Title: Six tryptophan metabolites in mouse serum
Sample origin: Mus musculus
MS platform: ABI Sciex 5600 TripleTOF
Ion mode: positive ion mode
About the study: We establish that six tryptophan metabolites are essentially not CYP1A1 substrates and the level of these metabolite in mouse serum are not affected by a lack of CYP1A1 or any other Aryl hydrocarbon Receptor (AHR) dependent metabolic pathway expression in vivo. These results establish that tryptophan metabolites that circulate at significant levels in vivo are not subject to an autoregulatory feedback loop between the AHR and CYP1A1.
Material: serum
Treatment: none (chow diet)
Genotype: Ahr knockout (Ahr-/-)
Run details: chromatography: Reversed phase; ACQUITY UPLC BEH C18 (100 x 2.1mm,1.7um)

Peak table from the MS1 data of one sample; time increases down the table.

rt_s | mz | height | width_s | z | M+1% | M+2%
736 | 425.2139 | 3.7e4 | 10 | 1 | 20 | -
736 | 403.2322 | 1.1e4 | 10 | - | - | -
736 | 253.1419 | 4.7e3 | 13 | - | - | -
736 | 397.1825 | 3.1e3 | 28 | 1 | 25 | -
736 | 385.2208 | 3.0e3 | 8 | - | - | -
736 | 420.2581 | 2.1e3 | 16 | - | - | -
736 | 506.2400 | 2.0e3 | 13 | - | - | -
738 | 817.5785 | 8.5e5 | 8 | 1 | 65 | -
738 | 839.5612 | 5.7e5 | 8 | 1 | 58 | -
738 | 373.2727 | 4.7e5 | 10 | 1 | 36 | -
738 | 355.2619 | 3.6e5 | 8 | 1 | 35 | -
738 | 799.5697 | 1.5e5 | 10 | 1 | 48 | 13
738 | 431.2759 | 9.4e4 | 10 | 1 | 29 | 4
738 | 391.2832 | 3.6e4 | 10 | - | - | -
738 | 426.3204 | 2.5e4 | 10 | 1 | 29 | -
738 | 782.5643 | 1.1e4 | 10 | - | - | -
738 | 337.2516 | 6.9e3 | 13 | - | - | -
738 | 489.2341 | 3.1e3 | 13 | - | - | -
738 | 441.2074 | 2.0e3 | 16 | - | - | -
738 | 393.2892 | 1.5e3 | 18 | - | - | -
741 | 835.6081 | 9.8e3 | 13 | - | - | -
741 | 454.3492 | 6.2e3 | 8 | - | - | -
741 | 640.3943 | 3.6e3 | 10 | - | - | -
741 | 831.5610 | 3.2e3 | 21 | - | - | -
741 | 900.5143 | 3.0e3 | 16 | - | - | -
741 | 378.8810 | 2.3e3 | 8 | - | - | -
741 | 319.2387 | 2.0e3 | 8 | - | - | -
741 | 503.2305 | 1.9e3 | 13 | - | - | -
741 | 544.2568 | 1.8e3 | 18 | - | - | -
741 | 319.1605 | 1.6e3 | 13 | - | - | -
743 | 481.2399 | 6.9e3 | 13 | - | - | -
746 | 325.1983 | 7.6e4 | 10 | - | - | -
746 | 326.2019 | 4.0e4 | 16 | - | - | -
746 | 303.2165 | 2.2e4 | 16 | - | - | -
746 | 536.3342 | 3.3e3 | 21 | - | - | -
746 | 558.3144 | 2.2e3 | 16 | - | - | -
746 | 242.1754 | 1.7e3 | 10 | - | - | -
746 | 237.1474 | 1.5e3 | 16 | - | - | -
749 | 469.2392 | 1.2e4 | 8 | 1 | 19 | -
749 | 344.2785 | 5.0e3 | 8 | - | - | -
749 | 469.3311 | 2.7e3 | 10 | - | - | -
749 | 464.2809 | 2.6e3 | 26 | - | - | -
754 | 391.2836 | 1.0e4 | 10 | - | - | -
754 | 241.1799 | 2.9e3 | 13 | - | - | -
754 | 616.1755 | 2.0e3 | 8 | - | - | -
756 | 439.2287 | 8.5e4 | 13 | - | - | -
756 | 417.2475 | 3.3e4 | 10 | - | - | -
756 | 397.2189 | 9.7e3 | 10 | - | - | -
756 | 389.2677 | 5.2e3 | 10 | 1 | 23 | -
756 | 229.1432 | 3.7e3 | 16 | - | - | -
756 | 463.3048 | 1.5e3 | 16 | - | - | -
759 | 343.2628 | 3.4e4 | 8 | - | - | -
759 | 367.2090 | 3.5e3 | 16 | - | - | -
759 | 441.3346 | 2.5e3 | 10 | 1 | 34 | -
762 | 455.3142 | 6.4e3 | 8 | 1 | 33 | -
762 | 394.2940 | 2.8e3 | 13 | - | - | -
762 | 437.3042 | 1.8e3 | 13 | - | - | -
762 | 483.2556 | 1.7e3 | 13 | - | - | -
762 | 414.3189 | 1.6e3 | 8 | 1 | 28 | -
764 | 357.2786 | 2.6e4 | 10 | 1 | 30 | -
764 | 370.2950 | 2.6e4 | 10 | - | - | -
764 | 584.3329 | 1.3e4 | 10 | 1 | 35 | -
764 | 437.1926 | 6.5e3 | 8 | - | - | -
764 | 311.1832 | 4.7e3 | 13 | - | - | -
764 | 375.2883 | 4.3e3 | 10 | - | - | -
764 | 606.3141 | 4.1e3 | 13 | - | - | -
764 | 415.2113 | 4.1e3 | 13 | - | - | -
764 | 566.3210 | 1.5e3 | 10 | 1 | 33 | -
767 | 560.3331 | 8.1e3 | 10 | 1 | 30 | -
767 | 582.3153 | 4.8e3 | 16 | 1 | 37 | -
767 | 457.3295 | 4.2e3 | 10 | 1 | 36 | -
767 | 542.3225 | 3.0e3 | 10 | - | - | -
767 | 487.3041 | 1.7e3 | 13 | - | - | -
767 | 439.3199 | 1.6e3 | 13 | - | - | -
769 | 241.1406 | 1.9e3 | 10 | - | - | -
772 | 378.2400 | 7.1e3 | 8 | 1 | 23 | -
772 | 500.3017 | 1.8e3 | 18 | 1 | 22 | -
772 | 397.3119 | 1.5e3 | 26 | - | - | -
772 | 359.2178 | 1.5e3 | 10 | - | - | -
774 | 339.2141 | 1.3e4 | 10 | 1 | 17 | -
774 | 391.2842 | 7.4e3 | 16 | 1 | 25 | -
774 | 299.2216 | 5.3e3 | 10 | - | - | -
774 | 414.2608 | 2.5e3 | 16 | - | - | -
780 | 295.1893 | 2.2e3 | 16 | - | - | -
782 | 373.2742 | 1.5e4 | 10 | 1 | 24 | -
782 | 369.3513 | 1.2e4 | 91 | - | - | -
782 | 425.2517 | 1.8e3 | 10 | - | - | -
782 | 249.1845 | 1.7e3 | 21 | - | - | -
785 | 415.2113 | 8.7e4 | 10 | - | - | -
785 | 416.2153 | 6.2e4 | 8 | 1 | 6 | -
785 | 437.1933 | 5.7e4 | 8 | 1 | 32 | 5
785 | 460.2692 | 3.4e4 | 10 | - | - | -
785 | 851.3960 | 2.4e4 | 10 | - | - | -
785 | 433.2424 | 3.6e3 | 8 | - | - | -
785 | 423.3258 | 2.3e3 | 18 | - | - | -
785 | 453.1680 | 2.1e3 | 10 | - | - | -
785 | 473.3243 | 1.9e3 | 8 | - | - | -
785 | 462.2739 | 1.8e3 | 23 | - | - | -
787 | 441.3358 | 1.8e4 | 8 | - | - | -
787 | 337.2351 | 2.8e3 | 16 | - | - | -
